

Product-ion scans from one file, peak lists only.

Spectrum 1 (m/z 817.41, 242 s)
619.38 : 100, 220.24 : 12, 220.22 : 15
217.98 : 11, 158.70 : 11, 104.55 : 12
67.49 : 11, 65.90 : 10, 61.33 : 10
59.13 : 11

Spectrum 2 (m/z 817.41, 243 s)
221.52 : 76, 220.24 : 100, 191.96 : 77
140.47 : 85, 80.43 : 74, 59.01 : 99
57.60 : 66

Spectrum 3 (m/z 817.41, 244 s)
518.13 : 70, 220.23 : 100, 96.37 : 80
90.06 : 60, 77.89 : 59, 71.01 : 65
64.16 : 61, 63.32 : 52, 59.22 : 56

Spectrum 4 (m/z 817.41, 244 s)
619.38 : 100, 601.37 : 13, 597.08 : 10
472.06 : 11, 443.42 : 11, 434.26 : 12
304.28 : 17, 243.04 : 12, 212.50 : 11
155.66 : 10

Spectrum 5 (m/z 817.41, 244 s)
220.24 : 100, 160.99 : 60, 147.07 : 55
95.49 : 57, 84.84 : 62, 71.06 : 51
71.01 : 58, 65.08 : 59, 59.01 : 62

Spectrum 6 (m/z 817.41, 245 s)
426.37 : 69, 258.68 : 68, 232.50 : 76
221.08 : 85, 220.24 : 100, 75.79 : 68
59.01 : 72

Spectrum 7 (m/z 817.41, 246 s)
619.39 : 100, 601.37 : 16, 442.82 : 9
387.34 : 9, 304.29 : 11, 297.36 : 8
231.27 : 10, 209.79 : 8, 152.14 : 8
80.67 : 7, 59.01 : 10

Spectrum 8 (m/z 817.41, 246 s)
677.37 : 86, 663.77 : 100, 155.91 : 89
106.32 : 92, 105.75 : 96, 94.13 : 85
81.12 : 77

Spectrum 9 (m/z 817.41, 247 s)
619.39 : 100, 530.89 : 13, 335.08 : 13
316.20 : 13, 304.31 : 15, 304.27 : 13
244.16 : 15, 182.89 : 13, 174.80 : 13
170.06 : 13, 113.60 : 13, 80.79 : 15
68.25 : 13, 62.36 : 11

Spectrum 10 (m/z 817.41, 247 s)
286.77 : 56, 220.23 : 100, 192.12 : 49
173.28 : 55, 136.62 : 57, 126.45 : 51
115.00 : 50, 90.00 : 53, 74.34 : 60
73.28 : 53, 67.70 : 47, 62.17 : 45
59.01 : 98

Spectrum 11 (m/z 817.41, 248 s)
661.46 : 94, 378.11 : 82, 304.74 : 83
220.23 : 100, 204.47 : 84, 194.32 : 67
147.12 : 88, 96.81 : 74, 95.03 : 83
89.86 : 72, 84.45 : 70, 71.51 : 70

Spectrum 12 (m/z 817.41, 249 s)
221.00 : 66, 220.24 : 100, 177.54 : 56
119.27 : 68, 91.75 : 59, 63.20 : 55
59.01 : 68

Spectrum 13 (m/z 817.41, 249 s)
638.35 : 79, 425.55 : 81, 399.17 : 76
312.57 : 69, 220.23 : 100, 183.95 : 78
90.11 : 69, 67.85 : 72, 63.94 : 69

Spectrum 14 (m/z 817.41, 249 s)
619.38 : 100, 538.17 : 28, 407.18 : 31
304.28 : 48, 208.63 : 24, 160.91 : 24
116.56 : 27, 96.52 : 28, 78.93 : 23
65.23 : 25, 63.85 : 24

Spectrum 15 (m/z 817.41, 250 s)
724.16 : 68, 639.49 : 65, 579.01 : 75
538.44 : 75, 523.90 : 69, 261.81 : 60
256.21 : 73, 243.71 : 60, 220.22 : 100
145.50 : 63, 64.39 : 68, 61.36 : 57

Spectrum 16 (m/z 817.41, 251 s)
388.83 : 79, 372.24 : 95, 269.20 : 71
253.56 : 86, 241.53 : 77, 220.22 : 100
201.72 : 85, 145.63 : 72, 126.83 : 78
115.31 : 73, 97.83 : 72, 78.16 : 75

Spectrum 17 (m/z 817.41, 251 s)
233.84 : 98, 222.11 : 91, 185.61 : 98
79.54 : 90, 62.02 : 100, 58.56 : 83
58.25 : 91

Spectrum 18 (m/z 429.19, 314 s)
350.76 : 4, 333.21 : 100, 215.93 : 19
176.94 : 3, 175.23 : 3, 159.84 : 3
101.59 : 3, 89.59 : 3, 79.33 : 3

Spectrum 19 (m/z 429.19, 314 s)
333.21 : 100, 220.23 : 12, 207.85 : 7
186.83 : 7, 110.49 : 9, 102.47 : 6
59.80 : 6, 56.09 : 8, 53.46 : 6

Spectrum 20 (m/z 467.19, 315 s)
333.21 : 100, 264.28 : 60, 224.32 : 53
220.22 : 59, 218.65 : 53, 215.72 : 59
187.89 : 50, 142.06 : 60, 132.68 : 60
96.96 : 85, 95.23 : 53, 83.20 : 58
77.64 : 52

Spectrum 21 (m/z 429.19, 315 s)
333.21 : 100, 220.25 : 4, 181.89 : 3
181.73 : 4, 141.70 : 3, 55.52 : 3

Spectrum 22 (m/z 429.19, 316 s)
386.93 : 49, 306.32 : 56, 241.80 : 53
220.23 : 100, 121.77 : 45, 120.70 : 43
113.93 : 44, 82.81 : 40, 59.44 : 40

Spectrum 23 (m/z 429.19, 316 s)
333.21 : 100, 215.67 : 24, 191.37 : 4
119.46 : 4, 118.41 : 3, 105.54 : 3
86.71 : 3, 67.03 : 3, 59.30 : 4
54.71 : 3

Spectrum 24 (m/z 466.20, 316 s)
333.21 : 100, 220.24 : 26, 193.79 : 17
175.44 : 17, 164.44 : 16, 162.05 : 16
80.48 : 16, 69.23 : 18

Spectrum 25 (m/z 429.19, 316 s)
427.25 : 5, 333.21 : 100, 304.28 : 5
215.68 : 30, 159.68 : 5, 128.64 : 6
106.62 : 4, 96.83 : 4, 78.59 : 5
63.16 : 4, 61.99 : 5, 61.98 : 4
58.71 : 4, 53.81 : 4, 50.95 : 4
50.21 : 4

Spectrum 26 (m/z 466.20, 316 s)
423.20 : 17, 346.53 : 10, 333.21 : 100
277.22 : 8, 232.89 : 9, 220.23 : 14
204.04 : 8, 140.44 : 9, 110.12 : 8
97.27 : 12, 96.01 : 10, 89.10 : 9

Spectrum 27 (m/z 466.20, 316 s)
426.37 : 81, 404.71 : 65, 390.91 : 74
333.21 : 100, 243.42 : 63, 231.95 : 61
206.40 : 76, 157.40 : 65, 153.58 : 64
143.14 : 62

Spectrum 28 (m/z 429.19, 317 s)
298.23 : 89, 292.35 : 85, 220.23 : 100
192.90 : 90, 177.41 : 92, 174.38 : 93
130.69 : 84, 123.89 : 93, 123.06 : 78
114.17 : 77, 91.35 : 80, 74.88 : 89
60.74 : 89, 60.58 : 81, 59.15 : 84

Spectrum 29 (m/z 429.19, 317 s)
333.21 : 100, 332.52 : 5, 217.92 : 5
215.94 : 35, 192.74 : 5, 74.79 : 5
72.12 : 4, 63.47 : 5, 61.99 : 8
61.16 : 5, 54.11 : 5, 52.85 : 5

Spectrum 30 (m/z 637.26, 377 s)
614.14 : 79, 381.51 : 85, 249.18 : 94
235.63 : 80, 220.24 : 100, 176.35 : 96
98.79 : 83, 73.15 : 81, 69.87 : 74
67.75 : 73, 65.95 : 81, 63.26 : 76
